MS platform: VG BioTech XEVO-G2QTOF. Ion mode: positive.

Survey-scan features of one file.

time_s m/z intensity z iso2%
171 207.102 6.4e2 - -
171 1418.358 1.1e3 - -
171 337.092 1.0e3 - -
171 356.105 6.0e2 - -
171 913.292 4.5e2 - -
171 762.112 4.3e2 - -
171 517.168 6.5e2 - -
171 353.086 4.4e2 - -
171 665.229 4.3e2 - -
171 182.083 4.3e2 - -
171 405.171 6.1e2 - -
171 706.162 7.5e2 - -
171 1419.367 6.3e2 - -
171 747.145 8.6e2 - -
171 736.659 7.6e2 2 -
171 689.172 8.8e2 - -
171 448.122 4.5e2 - -
171 723.175 4.2e2 - -
171 708.204 1.2e3 - -
171 1090.243 7.0e2 - -
171 337.100 4.8e2 - -
172 341.090 8.2e2 - -
172 747.168 6.3e2 - -
172 382.060 5.3e2 - -
172 762.120 4.7e2 1 -
172 736.158 1.2e3 - -
172 1416.385 1.1e3 - -
172 660.167 8.0e2 - -
172 1089.239 4.3e2 - -
172 1090.754 6.4e2 - -
172 736.648 5.5e2 - -
172 402.579 4.7e2 - -
172 535.156 4.4e2 - -
172 205.118 4.3e2 - -
172 723.192 4.3e2 - -
172 1415.365 1.3e3 - -
172 273.064 6.7e2 - -
172 469.113 6.1e2 - -
172 1089.746 5.0e2 2 -
172 164.041 4.7e2 - -
172 735.655 7.9e2 - -
172 382.064 5.6e2 - -
172 1416.348 5.0e2 - -
172 1413.364 4.9e2 - -
172 747.157 6.3e2 - -
172 712.202 5.3e2 - -
172 950.347 1.0e3 - -
172 110.020 5.7e2 - -
172 310.149 4.7e2 - -
172 223.138 4.4e2 - -
172 341.066 7.1e2 - -
173 205.122 8.7e2 - -
173 951.329 7.2e2 - -
173 735.148 5.4e2 - -
173 948.334 5.2e2 - -
173 310.144 4.4e2 - -
173 124.076 1.1e3 - -
173 951.344 5.6e2 - -
173 973.345 5.1e2 1 -
173 267.158 8.2e2 - -
173 706.173 8.9e2 - -
173 1090.243 6.0e2 - -
173 1414.372 4.7e2 - -
173 244.142 4.6e2 - -
173 207.098 4.4e2 - -
173 736.656 7.3e2 - -
173 726.223 6.5e2 - -
173 125.060 5.0e2 - -
173 248.128 1.1e3 - -
173 950.316 1.0e3 - -
173 163.075 9.6e2 - -
173 973.333 5.8e2 - -
173 711.218 1.4e3 - -
173 499.118 6.6e2 - -
173 267.169 4.5e2 - -
174 517.153 8.2e2 - -
174 1415.384 1.0e3 - -
174 207.102 5.4e2 - -
174 531.114 4.5e2 - -
174 747.153 7.7e2 - -
174 448.117 6.6e2 - -
174 950.337 9.5e2 - -
174 693.207 1.0e3 - -
174 339.052 4.4e2 - -
174 296.065 4.3e2 - -
174 518.145 4.3e2 - -
174 659.155 4.4e2 - -
175 694.200 4.3e2 - -
175 492.220 5.2e2 - -
175 273.066 6.0e2 - -
175 1416.362 5.7e2 - -
175 705.157 1.2e3 - -
175 499.129 5.7e2 - -
175 404.194 4.8e2 - -
175 1418.368 4.9e2 - -
175 595.242 6.6e2 1 -
175 1417.418 6.5e2 - -
176 629.182 9.7e2 - -
176 711.207 8.2e2 - -
176 516.127 6.6e2 - -
